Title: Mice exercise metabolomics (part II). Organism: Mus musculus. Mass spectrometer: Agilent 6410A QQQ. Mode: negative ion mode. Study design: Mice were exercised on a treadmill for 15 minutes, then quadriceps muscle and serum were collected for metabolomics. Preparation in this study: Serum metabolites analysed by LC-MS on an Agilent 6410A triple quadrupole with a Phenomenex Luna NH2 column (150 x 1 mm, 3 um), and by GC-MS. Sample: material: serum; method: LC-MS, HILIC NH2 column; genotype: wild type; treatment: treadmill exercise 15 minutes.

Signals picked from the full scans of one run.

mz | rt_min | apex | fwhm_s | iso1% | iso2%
241.220 | 6.95 | 9.8e2 | 21 | - | -
157.088 | 6.97 | 2.1e3 | 11 | - | -
180.990 | 6.98 | 1.2e3 | 20 | - | -
215.102 | 7.00 | 9.0e2 | 10 | - | -
1166.650 | 7.00 | 8.2e2 | 12 | 71 | -
193.055 | 7.02 | 2.9e3 | 65 | - | -
225.107 | 7.02 | 1.8e3 | 7 | - | -
187.098 | 7.02 | 1.7e3 | 10 | - | -
325.029 | 7.02 | 1.5e3 | 9 | - | -
155.001 | 7.02 | 8.7e2 | 10 | - | -
285.103 | 7.03 | 3.7e3 | 118 | - | -
199.979 | 7.05 | 2.8e3 | 8 | - | -
197.808 | 7.05 | 2.2e3 | 106 | - | -
138.022 | 7.05 | 8.8e2 | 29 | - | -
967.000 | 7.07 | 2.2e3 | 254 | - | -
504.115 | 7.07 | 9.8e2 | 7 | - | -
271.086 | 7.08 | 1.3e3 | 45 | - | -
357.074 | 7.08 | 1.3e3 | 11 | - | -
201.979 | 7.10 | 1.0e3 | 7 | - | -
239.976 | 7.10 | 8.8e2 | 8 | - | -
256.237 | 7.12 | 1.6e3 | 75 | - | -
374.173 | 7.12 | 1.3e3 | 10 | - | -
410.153 | 7.12 | 9.7e2 | 11 | - | -
121.030 | 7.13 | 1.1e3 | 59 | - | -
686.178 | 7.13 | 8.6e2 | 9 | - | -
694.955 | 7.13 | 8.2e2 | 80 | - | -
195.812 | 7.15 | 1.8e3 | 79 | - | -
176.048 | 7.18 | 1.7e3 | 9 | - | -
172.099 | 7.20 | 1.8e3 | 13 | - | -
232.928 | 7.20 | 9.2e2 | 9 | - | -
210.932 | 7.22 | 1.4e3 | 14 | - | -
325.029 | 7.23 | 2.0e3 | 21 | - | -
161.047 | 7.23 | 9.9e2 | 64 | - | -
305.049 | 7.25 | 2.1e3 | 26 | - | -
168.077 | 7.25 | 1.1e3 | 11 | - | -
258.923 | 7.25 | 1.1e3 | 25 | - | -
241.217 | 7.25 | 8.9e2 | 21 | - | -
644.960 | 7.25 | 8.6e2 | 15 | - | -
141.982 | 7.25 | 8.6e2 | 13 | - | -
187.100 | 7.27 | 8.3e2 | 12 | - | -
482.120 | 7.28 | 1.7e3 | 26 | - | -
180.991 | 7.28 | 1.1e3 | 21 | - | -
286.104 | 7.28 | 8.4e2 | 39 | - | -
316.064 | 7.30 | 8.5e2 | 20 | - | -
597.098 | 7.32 | 1.6e3 | 70 | - | -
232.925 | 7.32 | 1.4e3 | 18 | - | -
131.072 | 7.33 | 2.9e3 | 12 | - | -
248.044 | 7.33 | 2.2e3 | 19 | - | -
280.986 | 7.33 | 9.1e2 | 16 | - | -
163.042 | 7.35 | 1.5e3 | 12 | - | -
225.064 | 7.35 | 1.4e3 | 22 | - | -
254.001 | 7.35 | 9.4e2 | 11 | - | -
326.029 | 7.35 | 8.5e2 | 21 | - | -
263.056 | 7.37 | 1.8e3 | 29 | - | -
199.170 | 7.37 | 8.9e2 | 14 | - | -
154.948 | 7.38 | 1.7e3 | 57 | - | -
208.072 | 7.40 | 2.1e3 | 5 | - | -
177.044 | 7.40 | 1.3e3 | 50 | - | -
329.235 | 7.40 | 1.1e3 | 9 | - | -
329.231 | 7.42 | 1.4e3 | 16 | 24 | -
262.064 | 7.42 | 1.3e3 | 25 | - | -
383.122 | 7.42 | 8.5e2 | 12 | - | -
209.070 | 7.42 | 8.2e2 | 26 | - | -
202.050 | 7.43 | 9.9e2 | 10 | - | -
288.066 | 7.43 | 8.3e2 | 21 | - | -
258.920 | 7.43 | 8.2e2 | 26 | - | -
172.959 | 7.45 | 3.0e3 | 112 | - | -
154.945 | 7.47 | 1.5e3 | 12 | - | -
227.199 | 7.47 | 1.2e3 | 14 | - | -
161.045 | 7.47 | 9.4e2 | 25 | - | -
145.093 | 7.47 | 9.3e2 | 10 | - | -
177.041 | 7.47 | 8.6e2 | 34 | - | -
278.152 | 7.48 | 3.6e3 | 13 | - | -
341.028 | 7.48 | 8.3e2 | 14 | - | -
173.090 | 7.50 | 2.0e3 | 6 | - | -
280.148 | 7.50 | 1.3e3 | 14 | - | -
202.047 | 7.50 | 1.2e3 | 4 | - | -
238.027 | 7.52 | 2.9e3 | 24 | - | -
274.176 | 7.52 | 2.0e3 | 30 | - | -
210.931 | 7.52 | 1.5e3 | 24 | - | -
542.143 | 7.52 | 1.2e3 | 49 | - | -
599.095 | 7.52 | 1.0e3 | 72 | - | -
208.070 | 7.53 | 2.0e3 | 32 | - | -
195.810 | 7.53 | 1.4e3 | 28 | - | -
280.983 | 7.53 | 1.1e3 | 33 | - | -
347.088 | 7.53 | 9.2e2 | 39 | - | -
430.970 | 7.53 | 8.7e2 | 20 | - | -
514.283 | 7.53 | 8.4e2 | 16 | 51 | -
208.935 | 7.55 | 3.2e3 | 44 | - | -
232.923 | 7.55 | 1.1e3 | 19 | - | -
196.029 | 7.55 | 1.0e3 | 9 | - | -
240.023 | 7.57 | 1.2e3 | 23 | - | -
268.079 | 7.57 | 1.0e3 | 16 | - | -
358.194 | 7.57 | 8.5e2 | 12 | - | -
248.042 | 7.58 | 2.4e3 | 25 | - | -
325.020 | 7.58 | 2.2e3 | 19 | - | -
263.055 | 7.58 | 2.1e3 | 25 | - | -
256.237 | 7.58 | 1.4e3 | 44 | - | -
196.030 | 7.58 | 1.3e3 | 10 | - | -
330.080 | 7.58 | 1.1e3 | 41 | - | -
303.058 | 7.58 | 1.0e3 | 7 | - | -
327.018 | 7.58 | 8.9e2 | 16 | - | -
145.097 | 7.58 | 8.6e2 | 14 | - | -
173.095 | 7.60 | 1.5e3 | 12 | - | -
254.002 | 7.60 | 1.3e3 | 11 | - | -
316.063 | 7.60 | 1.2e3 | 17 | - | -
180.989 | 7.60 | 1.0e3 | 9 | - | -
141.017 | 7.62 | 2.0e3 | 146 | - | -
188.104 | 7.62 | 1.7e3 | 27 | - | -
276.052 | 7.62 | 1.1e3 | 35 | - | -
330.084 | 7.62 | 1.1e3 | 7 | - | -
482.121 | 7.62 | 1.1e3 | 18 | - | -
203.104 | 7.62 | 9.9e2 | 17 | - | -
345.090 | 7.63 | 2.2e3 | 33 | - | -
171.137 | 7.63 | 1.9e3 | 29 | - | -
288.069 | 7.63 | 9.6e2 | 17 | - | -
225.060 | 7.65 | 1.4e3 | 10 | - | -
236.093 | 7.65 | 1.2e3 | 15 | - | -
148.042 | 7.65 | 1.0e3 | 30 | - | -
154.948 | 7.67 | 1.5e3 | 10 | - | -
215.033 | 7.67 | 9.3e2 | 32 | - | -
284.270 | 7.67 | 8.5e2 | 9 | - | -
274.053 | 7.68 | 2.4e3 | 20 | - | -
542.138 | 7.68 | 1.1e3 | 38 | 35 | -
263.058 | 7.70 | 1.9e3 | 8 | - | -
230.987 | 7.70 | 1.5e3 | 66 | - | -
417.074 | 7.70 | 1.2e3 | 29 | - | -
329.091 | 7.70 | 1.1e3 | 24 | - | -
274.177 | 7.70 | 1.1e3 | 5 | - | -
199.171 | 7.70 | 8.7e2 | 19 | - | -
341.034 | 7.70 | 8.4e2 | 8 | - | -
208.074 | 7.72 | 1.4e3 | 10 | - | -
243.125 | 7.72 | 1.3e3 | 18 | - | -
159.077 | 7.72 | 1.3e3 | 27 | - | -
136.892 | 7.72 | 1.2e3 | 45 | - | -
222.028 | 7.72 | 1.1e3 | 14 | - | -
112.053 | 7.72 | 8.8e2 | 18 | - | -
329.234 | 7.73 | 1.5e3 | 13 | - | -
202.108 | 7.73 | 1.1e3 | 14 | - | -
193.054 | 7.75 | 2.2e3 | 34 | - | -
328.963 | 7.75 | 9.3e2 | 9 | - | -
284.267 | 7.75 | 9.1e2 | 21 | - | -
192.067 | 7.77 | 3.4e3 | 12 | - | -
183.965 | 7.77 | 2.2e3 | 14 | - | -
197.940 | 7.77 | 9.1e2 | 11 | - | -
286.103 | 7.77 | 8.8e2 | 27 | - | -
418.000 | 7.78 | 2.2e3 | 10 | - | -
433.973 | 7.78 | 1.0e3 | 9 | - | -
775.175 | 7.78 | 8.3e2 | 13 | - | -
307.063 | 7.80 | 1.2e3 | 17 | - | -
154.946 | 7.80 | 1.0e3 | 8 | - | -
180.990 | 7.80 | 9.3e2 | 23 | - | -
543.013 | 7.82 | 2.1e3 | 11 | - | -
558.988 | 7.82 | 1.5e3 | 8 | - | -
227.203 | 7.82 | 1.2e3 | 14 | - | -
434.129 | 7.82 | 9.9e2 | 15 | - | -
793.046 | 7.83 | 1.5e3 | 12 | 27 | -
288.976 | 7.83 | 1.3e3 | 15 | - | -
164.002 | 7.83 | 9.8e2 | 7 | - | -
668.031 | 7.83 | 9.7e2 | 13 | - | -
809.019 | 7.85 | 1.0e3 | 13 | - | -
1043.073 | 7.85 | 9.3e2 | 12 | - | -
918.059 | 7.87 | 1.2e3 | 12 | 36 | -
795.481 | 7.87 | 8.4e2 | 25 | - | -
192.063 | 7.88 | 1.1e3 | 5 | - | -
396.019 | 7.90 | 1.9e3 | 16 | - | -
662.021 | 7.90 | 1.5e3 | 17 | - | -
241.217 | 7.90 | 9.8e2 | 42 | - | -
912.052 | 7.92 | 2.9e3 | 17 | 24 | 42
773.057 | 7.93 | 3.9e3 | 11 | - | -
787.036 | 7.93 | 3.0e3 | 20 | 28 | 43
630.174 | 7.93 | 1.9e3 | 27 | - | -
336.079 | 7.93 | 1.3e3 | 22 | - | -
185.084 | 7.93 | 8.2e2 | 15 | - | -
1037.065 | 7.95 | 1.8e3 | 27 | 34 | 51
772.056 | 7.97 | 3.1e3 | 8 | - | -
1197.622 | 7.98 | 2.5e3 | 41 | - | -
1136.614 | 7.98 | 1.9e3 | 39 | - | -
1003.212 | 7.98 | 1.7e3 | 9 | - | -
1199.122 | 8.02 | 1.8e3 | 40 | - | -
1162.083 | 8.02 | 1.5e3 | 25 | - | -
1073.109 | 8.02 | 1.1e3 | 42 | 150 | -
1144.102 | 8.02 | 1.0e3 | 22 | - | -
227.200 | 8.02 | 8.6e2 | 9 | - | -
1135.115 | 8.03 | 2.4e3 | 39 | 73 | -
876.593 | 8.03 | 9.3e2 | 6 | - | -
1126.407 | 8.05 | 1.1e3 | 9 | - | -
1143.107 | 8.05 | 8.3e2 | 13 | - | -
228.161 | 8.07 | 1.4e3 | 10 | - | -
1198.123 | 8.08 | 1.9e3 | 40 | 176 | -
1074.604 | 8.10 | 1.2e3 | 40 | 40 | -
206.012 | 8.10 | 9.8e2 | 38 | - | -
227.203 | 8.10 | 8.8e2 | 9 | - | -
1137.613 | 8.10 | 8.3e2 | 38 | 83 | -
773.013 | 8.12 | 3.8e3 | 18 | - | -
879.092 | 8.12 | 2.8e3 | 34 | - | -
784.989 | 8.12 | 8.4e2 | 29 | 98 | -
759.476 | 8.13 | 2.6e3 | 22 | - | -
880.079 | 8.13 | 1.5e3 | 15 | - | -
758.470 | 8.15 | 2.2e3 | 12 | 76 | -
1130.121 | 8.15 | 1.4e3 | 34 | 29 | -
939.600 | 8.15 | 1.1e3 | 31 | - | -
1127.623 | 8.17 | 2.6e3 | 31 | 32 | -
1143.100 | 8.17 | 8.5e2 | 32 | - | -
774.003 | 8.18 | 2.0e3 | 19 | 49 | -
773.490 | 8.20 | 2.6e3 | 22 | 37 | -
759.979 | 8.20 | 2.0e3 | 21 | - | -
754.077 | 8.20 | 1.6e3 | 35 | - | -
81.955 | 8.20 | 9.7e2 | 25 | - | -
999.607 | 8.22 | 3.5e3 | 25 | 78 | 41
1004.106 | 8.22 | 2.0e3 | 29 | - | -
1065.115 | 8.22 | 1.9e3 | 28 | 69 | -
1190.630 | 8.22 | 1.9e3 | 28 | 38 | -
939.099 | 8.22 | 1.5e3 | 30 | - | -
746.971 | 8.22 | 1.3e3 | 14 | - | -
253.021 | 8.22 | 1.2e3 | 21 | - | -
1191.123 | 8.22 | 1.1e3 | 14 | - | -
1129.123 | 8.23 | 2.1e3 | 33 | - | -
760.484 | 8.28 | 4.0e3 | 26 | 85 | -
1005.102 | 8.28 | 1.0e3 | 12 | - | -
376.034 | 8.30 | 3.5e3 | 36 | - | -
1190.130 | 8.30 | 3.4e3 | 27 | 30 | -
121.029 | 8.30 | 2.5e3 | 9 | - | -
746.469 | 8.30 | 1.5e3 | 14 | - | -
880.079 | 8.30 | 1.3e3 | 17 | 32 | -
106.981 | 8.32 | 1.7e3 | 25 | - | -
938.101 | 8.33 | 3.7e3 | 26 | - | -
375.039 | 8.33 | 2.3e3 | 39 | - | -
190.053 | 8.35 | 1.8e3 | 7 | - | -
119.976 | 8.35 | 1.6e3 | 32 | - | -
1005.109 | 8.37 | 9.6e2 | 9 | - | -
762.498 | 8.40 | 2.1e3 | 39 | - | -
1001.618 | 8.40 | 9.3e2 | 8 | - | -
173.117 | 8.42 | 2.5e3 | 10 | - | -
1072.607 | 8.42 | 1.6e3 | 43 | - | -
1137.113 | 8.45 | 1.6e3 | 41 | - | -
1074.105 | 8.45 | 1.1e3 | 43 | - | -
1164.079 | 8.45 | 8.8e2 | 50 | - | -
129.091 | 8.47 | 8.6e2 | 58 | - | -
772.040 | 8.48 | 2.3e3 | 6 | - | -
759.977 | 8.48 | 9.2e2 | 16 | - | -
1149.106 | 8.48 | 8.9e2 | 19 | 83 | -
1003.204 | 8.50 | 1.9e3 | 13 | - | -
721.462 | 8.50 | 1.7e3 | 25 | 87 | -
168.015 | 8.50 | 1.1e3 | 9 | - | -
227.201 | 8.50 | 1.0e3 | 22 | - | -
119.973 | 8.52 | 1.8e3 | 6 | - | -
630.176 | 8.52 | 1.6e3 | 18 | - | -
1039.066 | 8.52 | 9.9e2 | 23 | - | -
773.051 | 8.53 | 3.4e3 | 17 | - | -
1023.089 | 8.53 | 3.0e3 | 52 | 30 | 27
127.006 | 8.53 | 2.0e3 | 16 | - | -
74.025 | 8.53 | 1.2e3 | 19 | - | -
539.138 | 8.55 | 2.3e3 | 27 | 21 | 37
913.052 | 8.55 | 8.5e2 | 25 | - | -
775.028 | 8.55 | 8.3e2 | 22 | - | -
772.056 | 8.57 | 2.5e3 | 16 | - | -
299.102 | 8.58 | 1.7e3 | 24 | - | -
171.137 | 8.58 | 1.5e3 | 16 | - | -
1043.074 | 8.60 | 1.2e3 | 24 | - | -
647.048 | 8.60 | 1.1e3 | 18 | - | -
722.468 | 8.62 | 2.2e3 | 30 | 83 | -
648.044 | 8.62 | 1.6e3 | 25 | - | -
154.000 | 8.62 | 9.0e2 | 14 | - | -
523.030 | 8.65 | 2.9e3 | 28 | 18 | 14
982.019 | 8.65 | 2.5e3 | 270 | - | -
227.201 | 8.65 | 1.2e3 | 76 | - | -
662.022 | 8.67 | 1.5e3 | 24 | - | -
177.040 | 8.67 | 8.9e2 | 11 | - | -
750.497 | 8.68 | 2.9e3 | 38 | - | -
522.035 | 8.68 | 1.9e3 | 31 | - | -
793.044 | 8.68 | 1.4e3 | 22 | 27 | -
330.980 | 8.68 | 8.6e2 | 19 | - | -
273.000 | 8.70 | 3.3e3 | 35 | - | -
668.031 | 8.72 | 9.9e2 | 18 | - | -
934.032 | 8.72 | 8.6e2 | 22 | - | -
539.004 | 8.73 | 1.3e3 | 34 | - | -
376.037 | 8.73 | 9.9e2 | 7 | - | -
180.030 | 8.73 | 9.0e2 | 14 | - | -
170.997 | 8.73 | 8.4e2 | 11 | - | -
144.062 | 8.73 | 8.3e2 | 13 | - | -
396.018 | 8.75 | 1.8e3 | 24 | - | -
918.062 | 8.75 | 1.4e3 | 22 | - | -
809.021 | 8.75 | 9.9e2 | 22 | - | -
709.463 | 8.75 | 8.5e2 | 27 | - | -
272.006 | 8.77 | 2.3e3 | 29 | - | -
417.072 | 8.77 | 1.1e3 | 37 | - | -
469.102 | 8.78 | 9.6e2 | 31 | - | -
160.841 | 8.78 | 8.1e2 | 49 | - | -
543.015 | 8.80 | 2.6e3 | 22 | 18 | -
109.041 | 8.80 | 2.1e3 | 26 | - | -
176.043 | 8.80 | 1.7e3 | 44 | - | -
227.065 | 8.80 | 1.1e3 | 12 | - | -
558.989 | 8.82 | 1.3e3 | 27 | - | -
121.029 | 8.82 | 9.7e2 | 58 | - | -
199.170 | 8.83 | 8.4e2 | 25 | - | -
265.147 | 8.83 | 8.3e2 | 22 | - | -
710.469 | 8.85 | 3.5e3 | 26 | - | -
126.998 | 8.85 | 1.1e3 | 14 | - | -
433.975 | 8.85 | 1.1e3 | 25 | - | -
171.139 | 8.87 | 1.5e3 | 15 | - | -
313.113 | 8.87 | 1.3e3 | 20 | - | -
751.503 | 8.87 | 9.7e2 | 37 | 69 | -
279.233 | 8.87 | 8.5e2 | 37 | - | -
418.001 | 8.88 | 2.3e3 | 28 | - | -
308.032 | 8.88 | 1.4e3 | 19 | - | -
125.093 | 8.90 | 1.1e3 | 14 | - | -
227.070 | 8.90 | 9.0e2 | 15 | - | -
439.056 | 8.92 | 1.0e3 | 17 | - | -
167.045 | 8.95 | 2.0e3 | 13 | - | -
279.236 | 8.95 | 8.2e2 | 16 | - | -
203.021 | 8.97 | 4.0e3 | 28 | - | -
710.971 | 8.97 | 3.0e3 | 27 | - | -
205.018 | 8.97 | 1.4e3 | 19 | - | -
130.993 | 8.97 | 1.3e3 | 62 | - | -
738.499 | 8.98 | 3.6e3 | 43 | 69 | -
241.217 | 8.98 | 1.0e3 | 32 | - | -
183.964 | 9.00 | 2.1e3 | 40 | - | -
187.101 | 9.00 | 2.0e3 | 15 | - | -
283.265 | 9.02 | 3.0e3 | 81 | 19 | -
328.963 | 9.02 | 9.1e2 | 26 | - | -
218.997 | 9.02 | 8.8e2 | 18 | - | -
734.475 | 9.02 | 8.4e2 | 11 | - | -
159.103 | 9.03 | 2.2e3 | 18 | 19 | -
739.505 | 9.03 | 1.6e3 | 39 | - | -
346.119 | 9.05 | 3.9e3 | 27 | - | -
697.462 | 9.05 | 1.5e3 | 26 | 71 | -
330.974 | 9.05 | 1.1e3 | 26 | - | -
347.113 | 9.05 | 8.4e2 | 15 | - | -
297.113 | 9.07 | 2.8e3 | 24 | - | -
197.940 | 9.08 | 9.2e2 | 34 | - | -
230.986 | 9.10 | 1.3e3 | 61 | - | -
171.141 | 9.12 | 1.4e3 | 17 | - | -
280.983 | 9.13 | 1.1e3 | 77 | - | -
171.138 | 9.15 | 1.5e3 | 58 | - | -
157.124 | 9.17 | 2.4e3 | 74 | 15 | -
698.469 | 9.18 | 2.1e3 | 21 | - | -
208.071 | 9.18 | 1.4e3 | 83 | - | -
997.016 | 9.20 | 1.3e3 | 48 | 23 | -
180.991 | 9.20 | 1.2e3 | 46 | - | -
740.003 | 9.20 | 8.5e2 | 18 | 51 | -
727.000 | 9.22 | 1.9e3 | 28 | 50 | -
154.948 | 9.22 | 1.2e3 | 23 | - | -
241.218 | 9.22 | 9.2e2 | 13 | - | -
235.184 | 9.22 | 8.4e2 | 11 | - | -
177.042 | 9.23 | 1.0e3 | 15 | - | -
172.959 | 9.25 | 2.0e3 | 47 | - | -
698.971 | 9.25 | 1.6e3 | 25 | 64 | -
59.015 | 9.25 | 1.2e3 | 73 | - | -
196.034 | 9.25 | 1.1e3 | 20 | - | -
194.907 | 9.25 | 9.3e2 | 33 | - | -
271.091 | 9.27 | 1.0e3 | 8 | - | -
168.035 | 9.28 | 1.3e3 | 21 | - | -
281.249 | 9.28 | 8.6e2 | 18 | - | -
713.491 | 9.30 | 2.5e3 | 44 | 34 | -
223.041 | 9.30 | 1.5e3 | 16 | - | -
199.805 | 9.30 | 1.4e3 | 60 | - | -
728.003 | 9.30 | 8.6e2 | 42 | - | -
176.046 | 9.32 | 1.4e3 | 48 | - | -
699.476 | 9.35 | 1.5e3 | 30 | - | -
195.042 | 9.37 | 2.0e3 | 11 | - | -
713.994 | 9.38 | 1.7e3 | 29 | - | -
616.361 | 9.38 | 1.1e3 | 11 | 58 | -
214.051 | 9.38 | 8.3e2 | 7 | - | -
171.141 | 9.40 | 1.1e3 | 9 | - | -
423.093 | 9.40 | 8.6e2 | 10 | - | -
524.299 | 9.43 | 3.3e3 | 13 | 28 | -
265.146 | 9.43 | 1.2e3 | 41 | - | -
134.895 | 9.45 | 3.3e3 | 46 | - | -
339.034 | 9.45 | 1.7e3 | 35 | - | -
262.062 | 9.45 | 9.3e2 | 24 | - | -
271.160 | 9.47 | 1.1e3 | 14 | - | -
161.994 | 9.47 | 9.8e2 | 25 | - | -
317.089 | 9.47 | 8.3e2 | 12 | - | -
316.066 | 9.48 | 1.3e3 | 19 | - | -
288.067 | 9.48 | 1.2e3 | 27 | - | -
227.120 | 9.48 | 9.8e2 | 8 | - | -
277.054 | 9.48 | 8.3e2 | 20 | - | -
212.022 | 9.50 | 1.4e3 | 9 | - | -
276.050 | 9.50 | 1.3e3 | 18 | - | -
700.486 | 9.50 | 9.1e2 | 35 | - | -
347.089 | 9.52 | 1.2e3 | 20 | - | -
317.159 | 9.52 | 1.0e3 | 16 | - | -
717.467 | 9.52 | 9.2e2 | 32 | 69 | -
714.495 | 9.52 | 8.9e2 | 37 | - | -
347.094 | 9.53 | 1.2e3 | 16 | - | -
715.457 | 9.53 | 8.4e2 | 28 | - | -
701.479 | 9.53 | 8.4e2 | 16 | - | -
417.074 | 9.55 | 1.0e3 | 37 | - | -
332.079 | 9.55 | 8.9e2 | 17 | - | -
346.106 | 9.55 | 8.9e2 | 7 | - | -
274.053 | 9.57 | 3.0e3 | 30 | - | -
691.434 | 9.57 | 9.8e2 | 14 | - | -
345.090 | 9.58 | 2.5e3 | 33 | - | -
127.051 | 9.58 | 1.5e3 | 14 | - | -
329.093 | 9.58 | 1.4e3 | 31 | - | -
173.088 | 9.58 | 1.3e3 | 21 | - | -
330.917 | 9.58 | 1.1e3 | 9 | 34 | 63
317.096 | 9.58 | 1.0e3 | 17 | - | -
341.033 | 9.58 | 9.5e2 | 13 | - | -
